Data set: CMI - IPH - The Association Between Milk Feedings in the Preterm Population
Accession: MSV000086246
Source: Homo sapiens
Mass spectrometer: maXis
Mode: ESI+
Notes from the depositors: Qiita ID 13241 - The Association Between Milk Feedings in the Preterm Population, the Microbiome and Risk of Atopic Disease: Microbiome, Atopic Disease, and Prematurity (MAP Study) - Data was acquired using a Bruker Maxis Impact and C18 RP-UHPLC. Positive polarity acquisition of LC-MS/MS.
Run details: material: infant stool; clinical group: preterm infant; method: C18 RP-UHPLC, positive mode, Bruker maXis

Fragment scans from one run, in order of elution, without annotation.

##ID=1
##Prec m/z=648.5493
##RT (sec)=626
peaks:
227.203 : 927
228.207 : 169
255.235 : 999
256.238 : 183

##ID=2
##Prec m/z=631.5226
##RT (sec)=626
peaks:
199.172 : 31
227.203 : 968
228.206 : 162
255.235 : 999
256.238 : 180
311.299 : 33
317.175 : 97
628.763 : 32
629.472 : 63
629.556 : 45

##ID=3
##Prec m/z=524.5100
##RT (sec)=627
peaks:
98.986 : 154
236.239 : 40
238.256 : 123
250.256 : 999
251.259 : 197
264.271 : 85
268.267 : 140

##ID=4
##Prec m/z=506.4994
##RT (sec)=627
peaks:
81.071 : 40
97.068 : 33
109.102 : 43
121.102 : 49
123.044 : 50
123.083 : 74
123.118 : 53
137.096 : 63
164.084 : 53
165.092 : 89
193.086 : 39
235.132 : 37
236.239 : 42
238.257 : 132
250.256 : 999
251.258 : 228
256.267 : 49
264.272 : 72
268.266 : 153
430.384 : 86
431.386 : 48

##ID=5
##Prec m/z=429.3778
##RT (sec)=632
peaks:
136.090 : 32
137.098 : 49
149.098 : 84
163.113 : 98
164.085 : 173
165.093 : 999
166.096 : 92
175.113 : 36
177.093 : 114
191.109 : 102
205.125 : 118
219.140 : 51
429.377 : 69

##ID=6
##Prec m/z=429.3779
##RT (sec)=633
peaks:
137.098 : 59
149.098 : 76
163.113 : 107
164.085 : 132
165.093 : 999
166.096 : 102
175.113 : 35
177.093 : 122
191.109 : 96
205.124 : 130
219.140 : 48
429.377 : 70

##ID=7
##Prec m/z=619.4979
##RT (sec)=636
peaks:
123.042 : 34
125.994 : 39
204.976 : 29
269.941 : 28
287.951 : 34
289.946 : 28
309.956 : 32
331.956 : 84
333.952 : 32
351.963 : 56
353.959 : 36
393.976 : 195
413.981 : 96
415.980 : 100
455.991 : 112
457.985 : 29
475.998 : 138
477.994 : 260
540.011 : 656
541.015 : 57
558.024 : 191
619.499 : 999

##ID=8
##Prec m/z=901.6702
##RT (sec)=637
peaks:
227.203 : 47
228.206 : 24
255.234 : 23
256.238 : 18
283.267 : 38
284.270 : 25
285.273 : 5
897.713 : 7
898.713 : 8
901.669 : 999

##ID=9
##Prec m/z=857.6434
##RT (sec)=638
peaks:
227.203 : 28
228.206 : 16
255.235 : 21
256.239 : 14
283.267 : 27
284.271 : 23
854.694 : 6
857.643 : 999

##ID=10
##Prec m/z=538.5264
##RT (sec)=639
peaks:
252.272 : 115
264.272 : 999
265.275 : 229
282.282 : 148

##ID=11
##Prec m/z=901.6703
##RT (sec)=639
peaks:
123.044 : 8
197.082 : 8
199.170 : 12
227.204 : 69
228.206 : 27
255.240 : 18
256.237 : 6
257.240 : 7
271.116 : 5
283.266 : 37
284.272 : 33
309.283 : 19
312.306 : 5
897.724 : 8
898.729 : 11
899.476 : 6
899.644 : 9
901.670 : 999

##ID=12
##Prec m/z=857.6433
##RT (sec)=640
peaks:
227.203 : 32
228.206 : 17
255.235 : 16
256.238 : 11
283.266 : 27
284.270 : 24
857.644 : 999
